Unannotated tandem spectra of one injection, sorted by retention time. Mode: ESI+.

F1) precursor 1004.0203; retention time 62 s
mz	282.2279	443.0595	493.5682	509.8852	516.7373	646.8069	756.8592	828.5923	904.7596	922.0441	943.9971	944.1050	945.0057	983.2412
RelativeIntensity	18.4	20.6	11.0	14.1	15.2	12.8	13.4	22.1	13.8	12.5	100.0	9.9	42.0	14.7

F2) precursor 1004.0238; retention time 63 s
mz	268.1122	386.9182	534.8118	562.8414	627.6685	710.7487	727.0441	801.9760	809.7157	810.6569	814.7025	943.9920	944.0474	945.0054
RelativeIntensity	8.8	26.5	9.4	17.3	10.2	19.3	8.3	13.0	18.9	8.6	12.2	100.0	33.6	31.6

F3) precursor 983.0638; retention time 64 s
mz	189.9364	225.1071	247.1070	443.2122	482.9641	651.7335	692.8301	781.8200	839.7444	921.5405	922.0052	923.0042	923.0455	923.9831
RelativeIntensity	8.6	10.2	12.9	9.3	12.2	12.3	8.4	7.7	8.4	9.4	100.0	20.7	24.9	8.1

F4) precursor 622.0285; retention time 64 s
mz	241.9594	266.9386	274.0877	282.8961	376.9144	414.9697	421.4626	430.9226	477.9963	490.8409	540.0254	551.3030	558.0167	622.0272
RelativeIntensity	6.3	4.9	7.4	10.2	7.4	10.1	10.0	7.8	7.1	5.9	8.9	9.9	13.2	100.0

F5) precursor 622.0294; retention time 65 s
mz	372.9639	379.9690	403.0450	413.9344	413.9693	415.9780	477.9879	478.0319	479.9007	540.0173	558.0085	559.0197	570.8780	622.0301
RelativeIntensity	7.6	12.0	7.8	7.9	11.2	6.9	9.1	9.8	11.2	35.7	9.0	8.5	8.7	100.0

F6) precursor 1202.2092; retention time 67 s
mz	281.2115	600.9318	660.9562	797.0503	811.7361	836.6801	859.7545	943.9809	945.0068	945.0711	970.6773	1052.7189	1074.7819	1088.6348
RelativeIntensity	36.1	10.9	9.0	12.9	10.3	8.4	8.4	100.0	29.2	11.5	8.5	8.4	7.2	8.7

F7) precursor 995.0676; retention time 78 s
mz	337.1996	566.8300	578.8725	598.7316	621.6398	651.1294	715.6856	725.9495	768.0802	795.1295	881.9395	922.0071	923.0204	992.0310
RelativeIntensity	8.0	7.1	8.8	8.0	7.6	10.9	8.6	11.4	6.7	7.3	6.9	100.0	8.4	8.0

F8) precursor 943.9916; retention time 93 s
mz	480.4675	483.8893	521.9415	550.8610	567.6791	580.5972	639.3982	641.7031	668.3719	717.5920	723.0799	781.8174	800.7116	943.9874
RelativeIntensity	6.6	9.4	5.8	6.8	6.6	8.1	10.3	8.3	10.3	8.7	11.3	12.5	9.2	100.0

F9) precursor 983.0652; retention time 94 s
mz	180.0975	339.2017	417.4184	488.8551	748.6042	749.0532	756.6746	764.3937	921.9155	922.0138	923.0214	923.0712	924.0363	943.9807
RelativeIntensity	11.0	8.7	7.6	7.8	7.0	5.8	7.0	9.6	6.0	100.0	17.1	9.2	10.7	11.8

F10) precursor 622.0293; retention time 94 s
mz	348.7666	352.7931	382.8850	401.0904	403.4565	426.9346	443.2819	444.8973	455.9657	477.9977	493.9171	540.0135	558.0527	622.0286
RelativeIntensity	7.6	6.5	8.3	10.7	10.7	8.8	7.7	6.6	9.7	9.8	7.5	27.0	8.3	100.0

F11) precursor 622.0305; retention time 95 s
mz	353.9556	376.9024	392.4408	397.9115	410.9119	445.1303	446.8297	447.5354	450.8946	450.9765	519.9908	540.0100	602.0093	622.0277
RelativeIntensity	5.7	5.2	4.0	4.5	4.6	3.7	4.0	4.5	4.3	6.5	4.9	11.0	7.6	100.0

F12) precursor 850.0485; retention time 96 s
mz	417.9332	481.1781	518.9180	553.8293	591.7051	628.8635	656.9737	682.7277	716.5643	737.1537	805.9991	807.9907	808.9965	809.1229
RelativeIntensity	6.5	6.7	8.0	5.3	5.6	5.3	5.5	5.5	8.0	7.1	5.2	100.0	23.5	6.2

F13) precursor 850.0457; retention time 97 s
mz	321.0673	346.0232	554.0076	568.7993	583.4088	587.8289	634.9396	649.9041	650.7683	688.7582	694.0709	702.0081	807.9998	809.0041
RelativeIntensity	8.4	6.0	10.2	4.9	6.5	7.3	6.3	4.9	8.7	5.5	5.1	6.3	100.0	17.0

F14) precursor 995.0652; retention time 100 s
mz	467.9267	561.6775	652.8640	692.9177	714.7876	728.7375	779.1282	781.9606	817.6921	823.9235	899.2927	922.0103	923.0350	955.8550
RelativeIntensity	17.8	11.5	12.1	10.5	13.8	9.5	12.5	13.4	10.9	9.0	13.0	100.0	25.4	11.1

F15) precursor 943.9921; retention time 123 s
mz	331.2266	451.4920	509.4890	550.8795	558.8555	659.5799	667.8345	670.8382	750.7634	795.1453	832.7630	882.0095	904.0404	943.9888
RelativeIntensity	7.5	9.4	5.8	7.6	7.8	5.5	5.8	7.1	6.3	5.6	6.3	6.2	10.7	100.0

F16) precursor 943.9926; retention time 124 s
mz	210.2427	608.8830	610.6788	660.2202	686.6375	706.8411	743.7964	745.2526	760.9645	788.8631	806.9760	812.0223	823.1447	943.9954
RelativeIntensity	6.0	4.7	7.9	5.8	5.5	7.6	7.8	5.0	9.0	7.2	6.2	9.6	11.2	100.0

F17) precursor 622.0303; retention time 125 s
mz	272.9117	309.8947	324.8990	352.9388	369.1613	376.9634	394.8712	413.9702	475.9842	478.2518	540.0035	541.0037	558.0164	622.0269
RelativeIntensity	6.1	7.9	5.9	5.6	5.9	6.5	6.9	14.1	6.1	10.8	17.7	12.3	13.3	100.0

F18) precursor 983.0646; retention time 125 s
mz	364.2870	542.3149	565.6870	614.8990	709.4166	741.7969	761.7148	815.9001	908.9981	921.9331	922.0099	922.1200	922.1584	923.0082
RelativeIntensity	10.4	12.2	9.3	11.7	12.2	10.7	16.8	13.1	18.7	13.1	100.0	10.4	12.8	17.6

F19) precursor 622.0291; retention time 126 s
mz	308.9331	346.0944	353.9631	376.9120	382.0951	413.9647	422.0453	437.1056	443.8500	502.0604	514.0472	540.0083	592.9131	622.0301
RelativeIntensity	10.7	10.2	8.5	10.1	8.5	7.5	8.5	10.0	8.8	7.6	8.3	20.9	7.9	100.0

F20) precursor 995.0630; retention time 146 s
mz	234.0227	457.4513	470.0092	488.8144	515.3821	608.8705	692.9293	749.3612	769.9813	796.6661	799.1276	804.8425	922.0145	922.9966
RelativeIntensity	10.8	11.6	13.3	7.6	11.2	14.1	10.6	13.7	14.9	12.7	13.9	21.0	100.0	19.8

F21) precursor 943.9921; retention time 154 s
mz	311.1526	403.0183	545.9976	572.8503	606.1438	637.8406	675.4191	731.9564	747.9445	763.8497	771.4196	805.0687	821.8309	943.9933
RelativeIntensity	9.5	11.7	7.3	8.8	6.1	8.7	7.0	7.6	7.2	12.3	9.6	6.7	6.4	100.0

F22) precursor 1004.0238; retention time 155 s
mz	175.0306	321.1844	392.8383	430.9053	626.7823	658.7258	698.9767	703.0082	728.3732	761.8729	780.6632	922.0377	943.9977	945.0184
RelativeIntensity	14.1	17.8	13.4	25.5	11.4	11.3	11.4	12.1	13.1	14.3	11.4	18.3	100.0	11.9

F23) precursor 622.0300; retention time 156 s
mz	317.0068	317.1053	352.9664	364.8611	368.0225	401.9490	402.7683	459.0413	472.9615	478.0073	478.9686	539.9969	541.0058	622.0305
RelativeIntensity	10.6	8.2	8.4	7.2	9.5	7.7	8.0	11.3	10.8	17.5	8.0	15.3	6.9	100.0

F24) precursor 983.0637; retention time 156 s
mz	269.9394	304.9076	547.8096	552.7650	614.9617	646.8829	696.7087	716.6453	758.7324	763.7853	798.8821	802.2301	922.0111	923.0082
RelativeIntensity	8.6	16.4	10.8	9.0	9.0	9.9	8.9	10.5	13.6	10.8	10.6	13.5	100.0	13.5

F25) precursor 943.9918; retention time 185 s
mz	217.0884	355.2095	365.9976	422.9202	441.1431	606.8690	630.9368	664.8568	668.7523	687.8752	710.9919	808.9097	818.8530	943.9935
RelativeIntensity	7.6	9.5	8.8	7.5	13.4	7.6	9.7	8.2	9.3	10.5	10.4	10.5	11.6	100.0

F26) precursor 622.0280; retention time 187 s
mz	268.0296	289.9455	372.8825	386.9779	399.4439	414.8291	427.0384	435.1264	459.0410	477.9784	540.0054	558.0021	558.0455	622.0294
RelativeIntensity	6.0	7.6	8.6	6.1	7.4	6.7	8.2	6.8	6.8	11.1	22.8	7.8	7.8	100.0

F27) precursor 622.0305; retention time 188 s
mz	281.2068	302.8990	337.2067	356.9729	416.8447	421.9518	428.9013	442.1231	451.9526	473.1273	475.9934	479.0018	540.0090	622.0301
RelativeIntensity	11.3	13.3	10.1	10.7	10.3	12.7	11.8	11.4	12.1	11.8	12.3	11.8	37.7	100.0

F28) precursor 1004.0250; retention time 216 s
mz	257.1130	302.9467	506.7188	632.0591	682.6451	715.7961	721.7955	728.8668	739.8899	784.9328	795.2194	796.9514	943.9913	945.0008
RelativeIntensity	7.1	8.4	7.6	8.8	7.3	9.1	7.1	9.2	11.5	7.2	8.6	7.6	100.0	21.5

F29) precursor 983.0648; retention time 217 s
mz	367.1821	563.0480	631.1035	632.9672	648.8130	678.9825	719.8563	728.7353	741.8600	834.8879	922.0034	923.0159	923.0662	923.9872
RelativeIntensity	8.3	7.0	8.3	8.5	8.6	8.3	8.1	6.8	6.8	8.3	100.0	20.8	14.5	6.8

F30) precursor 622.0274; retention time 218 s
mz	255.0870	271.9804	337.0977	343.1851	365.0005	369.8310	381.0620	404.9136	428.8496	442.9279	464.9561	540.0104	555.0091	622.0283
RelativeIntensity	11.3	16.8	10.0	9.9	11.5	19.7	11.0	10.0	10.0	10.4	10.1	25.3	14.1	100.0

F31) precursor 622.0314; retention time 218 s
mz	327.9340	364.9362	376.9381	378.2997	390.9320	404.8918	424.0550	438.7048	450.5493	456.9856	460.9325	540.0015	557.9927	622.0272
RelativeIntensity	6.5	8.4	10.4	7.1	9.3	7.4	8.5	9.6	12.8	6.5	10.2	10.3	7.6	100.0

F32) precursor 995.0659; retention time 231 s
mz	281.2061	436.9795	501.0696	589.8629	591.9661	604.8885	637.6750	670.8014	691.0688	692.9812	701.7764	704.7793	882.6736	922.0145
RelativeIntensity	10.8	10.3	18.5	16.9	11.9	12.9	10.6	14.0	12.9	13.1	12.2	16.2	17.1	100.0

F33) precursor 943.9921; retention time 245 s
mz	250.0867	385.2320	482.8068	538.0259	570.7807	570.9271	628.9724	660.6906	660.7675	676.9166	709.7484	725.5493	907.1667	943.9915
RelativeIntensity	8.3	12.1	7.5	9.2	11.9	8.8	8.2	15.4	8.6	8.1	7.8	10.6	9.2	100.0

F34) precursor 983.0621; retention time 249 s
mz	365.1259	533.1733	614.8314	645.6121	662.0488	693.0347	696.8448	810.9183	832.1030	838.9189	922.0156	923.0290	934.7695	943.9988
RelativeIntensity	7.7	7.8	10.1	8.1	8.4	7.8	7.9	8.6	10.7	8.5	100.0	29.6	8.6	10.7

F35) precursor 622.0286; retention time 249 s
mz	257.0905	274.9307	316.9505	333.1081	430.9028	455.9888	465.1488	504.9262	537.9874	540.0063	554.8063	602.8690	604.1270	622.0241
RelativeIntensity	7.4	8.2	8.1	8.9	10.1	7.3	8.4	9.6	6.3	10.7	6.8	7.4	7.8	100.0

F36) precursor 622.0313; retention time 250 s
mz	250.9279	321.9273	324.8055	330.9567	388.0558	392.8574	393.9756	397.4630	420.9077	425.9882	480.9554	486.9522	540.0017	622.0317
RelativeIntensity	7.7	6.9	6.0	5.8	8.6	6.2	6.0	6.4	5.5	6.6	5.8	6.1	14.9	100.0

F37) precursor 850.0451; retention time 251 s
mz	224.9081	276.8972	305.1151	484.9370	511.2528	530.4462	552.9731	622.8568	644.7333	708.7943	731.1895	808.0043	808.3257	808.9915
RelativeIntensity	9.4	12.4	12.0	8.2	8.8	10.2	8.5	9.1	8.1	8.9	8.0	100.0	12.3	31.6

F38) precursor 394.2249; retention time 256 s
mz	189.1598	209.1196	210.1226	214.8888	222.9505	231.0177	233.9937	264.9989	277.1025	283.1328	298.1585	307.1541	339.2421	344.9344
RelativeIntensity	7.4	100.0	10.5	13.0	10.8	7.8	19.7	9.2	13.1	10.5	7.1	8.5	10.7	7.2

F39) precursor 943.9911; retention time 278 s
mz	378.8841	442.4725	466.8006	556.7645	642.9139	645.4246	658.7504	682.6332	728.6942	792.3069	792.6532	834.7764	928.7989	943.9902
RelativeIntensity	12.4	9.5	9.6	11.1	9.4	8.7	9.2	10.3	12.7	10.3	8.9	8.8	8.2	100.0

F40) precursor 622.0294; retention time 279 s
mz	287.9472	327.0650	331.9464	362.2656	367.9442	369.8824	392.6721	406.9427	419.8633	429.9483	442.7050	468.8576	475.8710	622.0313
RelativeIntensity	14.4	10.5	10.4	10.3	10.0	11.2	11.4	12.6	14.0	12.3	12.6	10.5	14.9	100.0

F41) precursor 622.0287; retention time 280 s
mz	216.9151	315.8922	316.7848	316.9384	319.9911	324.9984	325.1613	351.0024	381.9450	416.2533	454.9261	477.9860	541.0156	622.0302
RelativeIntensity	8.5	7.9	7.7	7.0	10.3	7.3	8.4	6.9	11.6	9.3	7.3	13.0	7.4	100.0

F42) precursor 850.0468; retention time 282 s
mz	343.8916	350.0322	390.8770	406.8315	432.8509	601.9028	605.0807	627.1591	628.5036	638.7980	722.4209	763.2847	807.9983	808.0931
RelativeIntensity	7.4	7.3	9.3	10.3	7.6	10.2	10.6	9.7	10.5	12.7	8.8	9.0	100.0	12.0

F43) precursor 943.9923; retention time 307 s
mz	339.1714	342.3857	343.8611	586.8018	606.9180	613.7863	683.6254	688.1918	704.9337	718.9437	757.9575	827.9357	830.0624	943.9857
RelativeIntensity	15.3	12.0	19.1	16.2	15.1	14.5	13.0	14.2	23.6	14.5	12.3	13.9	12.0	100.0

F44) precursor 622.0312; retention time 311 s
mz	192.1032	233.0677	305.2943	341.1679	450.8862	455.9941	468.1891	475.9964	484.7915	492.9433	496.7822	543.1713	605.2225	622.0295
RelativeIntensity	9.2	9.7	9.9	9.9	10.9	9.6	15.0	11.3	9.3	12.5	12.1	14.2	9.5	100.0

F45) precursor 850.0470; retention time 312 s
mz	321.0239	370.8625	459.9265	486.5081	551.5011	594.0959	600.3195	603.8433	633.7129	676.9769	782.6833	807.9959	809.0098	813.2357
RelativeIntensity	7.5	7.0	6.8	6.8	10.8	7.9	8.9	6.9	7.4	9.6	6.8	100.0	17.5	6.8

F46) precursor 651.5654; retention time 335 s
mz	229.0417	329.6648	336.1213	359.3159	369.3038	370.3197	380.7434	408.0939	415.7674	467.0122	525.1237	528.3302	573.0357	584.0395
RelativeIntensity	13.0	15.9	100.0	12.8	17.5	19.2	12.2	22.3	12.5	15.5	13.5	14.1	13.8	16.2

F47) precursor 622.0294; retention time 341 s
mz	192.9770	274.9573	358.0483	372.9185	386.0160	388.1545	394.7287	455.9985	460.2182	469.1761	493.3747	540.0048	582.9872	622.0238
RelativeIntensity	15.4	12.4	11.8	17.2	12.3	17.3	14.0	14.6	13.5	14.0	10.9	13.7	12.6	100.0

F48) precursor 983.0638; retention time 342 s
mz	254.8296	530.9568	532.6888	551.8270	563.5046	719.0862	735.8026	815.7897	839.3063	862.2304	922.0174	923.0088	925.0161	948.4111
RelativeIntensity	13.9	9.8	10.0	11.6	9.4	10.0	11.3	13.0	13.5	12.4	100.0	40.6	17.9	9.8

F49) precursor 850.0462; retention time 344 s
mz	181.0991	364.2860	368.8441	375.2054	593.8432	643.0889	675.9678	680.9312	727.7996	759.9267	775.0941	790.1705	808.0020	809.0248
RelativeIntensity	9.0	8.1	11.1	8.5	8.0	7.3	7.6	9.1	8.5	11.3	9.4	7.6	100.0	12.6

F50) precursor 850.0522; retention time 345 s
mz	299.2736	410.1476	488.8462	491.5609	526.8072	545.3065	549.7186	582.7990	589.4591	624.7587	645.4107	711.5087	720.8557	807.9997
RelativeIntensity	7.3	6.2	10.0	6.5	6.9	9.9	11.2	5.9	6.5	6.2	7.3	7.1	6.5	100.0

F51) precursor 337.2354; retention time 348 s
mz	172.9057	221.0719	237.1173	242.9312	256.2593	282.0782	293.0260	295.9991	313.1979	331.2173	335.1195	335.2072	335.3065	337.2336
RelativeIntensity	11.7	12.2	10.0	4.0	11.4	7.3	9.3	12.0	9.9	10.0	9.1	7.8	9.9	100.0

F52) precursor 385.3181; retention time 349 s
mz	175.1167	242.9959	243.1691	281.1532	282.2798	283.2850	322.2794	326.2719	338.9827	361.0648	367.3099	368.2943	369.2921	385.3139
RelativeIntensity	12.1	7.5	6.0	6.9	16.3	7.6	13.7	32.5	7.2	6.4	7.8	20.1	12.7	100.0

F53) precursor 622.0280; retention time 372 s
mz	237.2190	293.0753	312.7687	313.9713	351.2945	362.9095	369.3073	370.3023	397.3015	400.9883	520.5169	540.0048	618.8157	622.0255
RelativeIntensity	21.2	11.8	12.2	14.2	21.9	10.2	52.2	20.2	12.2	14.8	17.4	16.7	12.9	100.0

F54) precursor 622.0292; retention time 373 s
mz	211.0295	321.0323	328.0142	338.2999	351.2926	369.3026	371.3369	387.3270	429.2930	438.2353	466.0587	540.0149	543.0834	622.0327
RelativeIntensity	13.9	10.2	11.9	12.6	11.6	15.2	11.3	9.7	13.1	10.5	14.3	23.4	17.3	100.0

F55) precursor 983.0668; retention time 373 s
mz	254.1786	312.1313	336.9991	495.1362	524.9626	525.0287	584.6780	584.9581	634.3198	698.1901	721.9307	890.3361	922.0113	923.0011
RelativeIntensity	10.7	8.4	9.1	9.7	8.4	9.3	9.2	9.4	12.5	10.2	8.7	8.9	100.0	20.1

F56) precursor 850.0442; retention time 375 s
mz	176.8821	225.2150	226.1313	286.1509	299.2570	361.2418	425.1216	450.8058	475.9020	542.2177	600.9252	773.0253	808.0015	808.9971
RelativeIntensity	11.5	12.0	9.4	9.2	10.6	10.7	9.3	10.1	9.2	10.8	10.1	10.8	100.0	23.7

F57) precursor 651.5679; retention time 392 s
mz	265.2500	291.1895	333.2900	351.3004	352.2948	369.3126	379.2587	384.6905	387.3237	397.3426	443.0901	548.3124	591.4105	651.5621
RelativeIntensity	8.7	8.8	7.3	100.0	29.7	17.4	6.9	6.9	9.6	25.5	6.9	8.0	7.1	16.7

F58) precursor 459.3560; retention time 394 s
mz	234.9162	259.9369	315.8589	317.1974	354.3106	357.2376	365.1452	382.3252	397.3229	401.3112	428.1454	429.2603	441.1265	459.3575
RelativeIntensity	8.3	8.4	8.0	10.1	9.1	8.8	8.4	8.8	10.6	18.0	10.9	12.6	9.4	100.0

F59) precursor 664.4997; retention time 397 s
mz	236.2368	347.3004	349.2849	350.2737	367.2890	368.2815	371.2862	385.3074	386.3185	403.3199	413.3100	523.4720	524.4660	569.4213
RelativeIntensity	17.7	18.1	100.0	21.4	20.6	29.2	46.0	82.5	37.4	75.2	19.2	35.6	29.0	19.5

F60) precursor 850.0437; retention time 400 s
mz	233.1673	366.9899	405.1828	412.0854	442.8415	540.1447	569.3943	579.3653	590.5361	621.5055	630.1018	734.4795	807.9984	809.0040
RelativeIntensity	10.4	10.0	10.8	11.7	9.7	10.8	9.4	10.2	9.7	10.4	13.7	9.9	100.0	24.6

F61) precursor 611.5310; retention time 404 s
mz	179.1094	239.1625	324.1836	326.1964	330.0644	336.8738	398.3609	400.1261	443.1002	547.4603	550.4940	554.5984	591.3501	609.3672
RelativeIntensity	15.3	19.9	23.1	37.8	15.1	17.0	15.5	17.7	14.6	17.3	14.8	15.7	22.3	100.0

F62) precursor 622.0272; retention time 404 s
mz	186.9682	237.2140	328.8261	333.2907	351.3032	352.2961	369.3136	387.3203	419.1921	462.1404	545.1573	568.6854	619.3603	622.0311
RelativeIntensity	18.5	14.4	17.3	43.8	65.9	30.0	19.1	25.0	14.9	15.9	18.2	15.1	15.1	100.0

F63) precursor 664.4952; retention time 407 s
mz	235.2040	239.2387	265.2492	349.2843	350.2714	367.2968	368.2786	385.3078	389.3033	397.3456	403.3147	404.3179	523.4663	631.5362
RelativeIntensity	22.6	19.2	20.5	58.0	18.1	43.8	33.4	100.0	32.4	28.0	48.1	27.7	32.6	17.7

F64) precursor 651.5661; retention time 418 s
mz	237.2175	333.2838	351.2999	352.2898	353.2871	369.3098	370.3129	378.3009	387.3228	388.3196	397.3416	398.3478	545.8932	649.5352
RelativeIntensity	10.5	21.2	100.0	63.5	12.5	71.9	13.4	9.8	21.7	12.9	20.7	17.5	8.7	10.7

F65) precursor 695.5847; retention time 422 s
mz	233.2222	265.2520	348.3030	365.3175	375.3000	393.3140	394.3036	411.3189	412.3210	417.3313	429.3323	430.3353	551.4871	693.5759
RelativeIntensity	14.7	14.2	15.2	25.6	32.5	37.0	21.8	100.0	27.1	18.3	37.0	20.0	20.1	77.4

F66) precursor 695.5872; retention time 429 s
mz	278.2497	375.3048	376.2809	393.3066	394.2954	397.3449	411.3183	412.3235	413.3182	429.3294	550.4890	551.4952	676.5504	693.5778
RelativeIntensity	20.5	29.1	20.7	36.7	41.2	21.4	100.0	31.3	18.3	45.1	26.9	28.1	19.8	82.6

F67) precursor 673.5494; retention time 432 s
mz	240.1559	285.2473	314.6895	337.1150	382.1628	404.2137	479.1610	489.2769	535.4689	559.9576	573.4727	575.4991	620.0988	673.5483
RelativeIntensity	12.7	11.0	14.6	10.4	13.0	16.8	10.8	12.5	100.0	12.2	12.2	14.7	10.6	35.5

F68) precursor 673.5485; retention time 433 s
mz	184.0721	230.1178	257.1822	287.1938	294.2755	339.2005	356.0038	369.2888	399.3299	447.2264	459.8109	535.4682	536.4727	673.5475
RelativeIntensity	24.9	19.3	16.0	14.6	16.2	13.6	15.4	14.4	16.2	14.3	13.0	100.0	28.8	89.1

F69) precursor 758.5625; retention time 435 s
mz	175.0344	184.0737	185.0724	425.3412	433.2057	439.3676	449.7273	509.3100	518.9523	604.8254	681.4812	719.5157	724.5308	725.5397
RelativeIntensity	16.6	100.0	19.0	35.7	17.1	35.7	16.7	20.5	18.3	25.1	17.4	27.0	24.4	27.2

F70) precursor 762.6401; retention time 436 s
mz	184.0771	413.3582	425.3478	427.3597	439.3640	440.3797	441.2333	449.1950	453.3824	463.2854	513.3298	725.5540	729.4631	760.4769
RelativeIntensity	47.4	26.3	69.0	35.2	100.0	32.1	23.0	21.3	34.0	18.6	41.6	30.2	36.4	25.0

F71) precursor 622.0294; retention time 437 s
mz	210.0534	237.2213	333.2892	347.3116	351.3033	352.2832	368.8617	369.3092	371.3254	393.9657	438.3077	539.9959	593.7645	622.0280
RelativeIntensity	7.1	38.2	59.2	8.3	64.1	59.0	7.6	100.0	15.3	8.8	8.1	10.4	7.2	85.7

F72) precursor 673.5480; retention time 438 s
mz	163.1597	183.0702	239.2378	340.0391	341.0089	363.2335	373.2995	419.3138	452.1184	535.4711	536.4713	575.5085	671.5383	673.5537
RelativeIntensity	16.0	20.2	14.0	15.1	18.0	16.2	13.8	21.9	17.7	100.0	35.1	21.1	18.0	50.4

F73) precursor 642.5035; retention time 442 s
mz	240.1595	258.1694	259.1723	349.2891	367.3256	368.2827	383.3259	385.3072	385.3454	386.3060	386.3442	397.3419	472.3750	642.5021
RelativeIntensity	12.2	17.3	12.5	14.6	13.7	13.0	15.1	26.9	42.6	13.0	21.7	100.0	20.0	41.7

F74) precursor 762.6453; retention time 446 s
mz	184.0715	227.1809	276.2955	413.3546	425.3487	429.3578	439.3665	452.3925	453.3861	698.4601	725.5308	760.4041	760.4946	762.6459
RelativeIntensity	24.2	20.3	18.9	38.2	83.6	21.1	100.0	18.5	29.7	18.3	58.4	19.3	54.2	38.0

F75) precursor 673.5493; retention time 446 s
mz	247.2412	267.2596	332.1864	387.3218	418.3293	444.8457	496.9744	535.4691	540.9218	573.4745	575.5065	576.5242	656.5354	673.5510
RelativeIntensity	8.0	8.7	8.0	8.7	8.3	8.5	8.7	100.0	9.3	8.2	12.1	9.0	11.1	26.0

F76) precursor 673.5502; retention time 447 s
mz	251.2334	309.1588	311.2603	362.9023	438.1911	455.9545	458.6870	520.1706	535.4753	536.4670	558.4818	559.4700	577.4760	673.5416
RelativeIntensity	12.0	7.7	8.6	8.7	10.8	9.5	12.8	7.9	100.0	13.9	8.6	19.2	9.7	36.2

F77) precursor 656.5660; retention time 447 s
mz	235.2012	239.2287	340.3061	349.2833	353.2984	367.2953	368.2817	369.2823	371.3249	385.3072	399.3178	403.3206	404.3284	656.5716
RelativeIntensity	25.1	37.6	26.4	48.6	58.3	34.7	52.4	25.8	51.6	100.0	57.1	38.7	39.3	60.3

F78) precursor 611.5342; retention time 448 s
mz	184.1159	264.9556	294.2731	310.3464	337.2907	338.2691	384.9915	395.2352	415.8362	458.8144	525.0723	587.7594	609.3391	609.5389
RelativeIntensity	6.0	5.6	4.7	4.7	6.4	9.2	4.3	4.7	6.3	7.4	4.5	4.7	100.0	5.0

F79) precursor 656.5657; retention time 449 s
mz	349.2867	350.2725	352.3047	363.2984	367.2948	368.2791	370.3065	371.2850	385.3038	386.3075	388.3246	398.3438	400.3241	403.3208
RelativeIntensity	48.5	45.6	22.3	22.1	55.3	60.8	20.6	35.1	77.1	39.9	33.2	23.0	22.6	100.0

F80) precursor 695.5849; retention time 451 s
mz	261.2208	375.3027	393.3119	394.2943	397.3409	411.3251	412.3224	429.3321	430.3392	549.4816	550.4895	551.4942	693.5745	695.5938
RelativeIntensity	15.3	39.2	18.6	29.7	26.6	100.0	27.9	66.6	37.3	18.1	29.7	53.5	79.2	26.6

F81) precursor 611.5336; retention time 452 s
mz	191.1765	279.2539	280.0990	299.1620	324.2546	337.2784	338.2627	355.2928	356.2978	480.3196	548.2917	579.3506	609.3412	609.4158
RelativeIntensity	8.1	7.3	8.8	7.2	8.3	7.1	12.9	6.4	6.8	7.4	7.9	6.9	100.0	7.1

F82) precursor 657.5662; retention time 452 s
mz	235.2004	336.2658	349.2820	367.2970	368.2826	385.3063	386.3097	386.3420	399.3223	400.2985	403.3146	404.3192	418.3351	655.5604
RelativeIntensity	19.3	13.1	15.8	40.9	18.1	100.0	20.5	14.0	32.0	13.4	54.3	14.0	13.0	41.1

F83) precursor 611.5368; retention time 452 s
mz	284.3003	318.2789	337.2853	352.3117	356.2991	369.3054	387.2329	393.2763	395.3280	399.2501	411.0942	467.2271	551.3682	609.3373
RelativeIntensity	17.5	12.5	17.1	11.2	12.4	12.0	15.1	12.2	11.7	11.9	13.7	11.9	12.4	100.0

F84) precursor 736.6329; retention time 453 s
mz	355.2926	365.2310	385.1792	399.3153	413.3456	414.3568	462.0174	482.7318	483.2850	575.4932	597.4875	699.5174	734.4648	734.6304
RelativeIntensity	10.8	13.3	13.5	12.4	100.0	20.8	15.1	11.3	12.0	11.3	41.4	19.2	22.6	13.0

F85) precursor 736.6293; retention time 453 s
mz	253.1911	287.2008	413.2126	413.3515	414.3518	427.3716	449.1953	469.2073	503.8164	575.5052	586.3825	695.4581	699.5287	734.4642
RelativeIntensity	15.1	11.8	13.3	100.0	32.1	17.2	15.6	13.3	15.1	24.2	12.2	14.3	11.8	30.9

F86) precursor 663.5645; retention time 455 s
mz	335.2719	349.2832	350.2717	367.2971	368.2761	371.2880	383.3261	385.3056	389.3041	397.3383	403.3133	523.4706	524.4717	631.5407
RelativeIntensity	10.7	25.7	23.1	34.2	11.3	21.3	13.9	100.0	29.5	18.8	27.4	29.7	10.4	11.0

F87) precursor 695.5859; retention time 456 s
mz	365.3151	375.2995	376.3011	393.3117	394.2944	397.3427	411.3242	412.3162	429.3355	430.3291	550.4899	551.4937	693.5771	695.5801
RelativeIntensity	13.4	36.1	27.6	28.9	19.3	14.7	100.0	31.5	46.7	14.8	16.5	25.5	64.9	16.4

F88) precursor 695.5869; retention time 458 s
mz	347.3010	375.2969	376.2947	393.3163	394.2859	397.3340	411.3214	412.3227	429.3293	430.3369	550.4955	551.4959	693.5719	695.5886
RelativeIntensity	15.7	27.5	15.8	19.7	16.4	13.2	100.0	27.9	37.3	30.0	24.1	43.4	48.7	16.1

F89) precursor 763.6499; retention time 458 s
mz	184.0788	185.0793	388.7014	414.3562	423.3659	425.3515	439.3654	440.3649	453.3828	685.4114	725.5490	726.5500	728.4482	761.4744
RelativeIntensity	20.6	17.5	17.4	18.2	19.8	100.0	87.2	54.7	30.7	23.5	48.9	21.5	22.0	18.4

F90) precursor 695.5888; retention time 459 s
mz	365.3160	375.2981	376.2989	393.3094	394.2976	397.3395	411.3214	412.3244	415.3119	429.3329	550.4885	551.4941	552.4899	693.5745
RelativeIntensity	27.0	37.3	17.4	29.2	33.9	26.8	100.0	40.3	13.0	31.7	14.7	27.5	23.6	87.2

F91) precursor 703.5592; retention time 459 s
mz	184.0743	251.2374	348.3180	429.7489	444.3497	561.4859	562.4998	564.4624	578.4089	589.4789	669.5209	670.5281	686.5524	703.5645
RelativeIntensity	22.3	24.5	15.2	15.0	20.6	100.0	53.6	17.4	20.0	14.8	56.3	28.2	15.3	60.0

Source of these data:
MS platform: maXis
Sample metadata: run type: blank; method: C18 reversed phase, ESI, maXis Q-TOF
Project: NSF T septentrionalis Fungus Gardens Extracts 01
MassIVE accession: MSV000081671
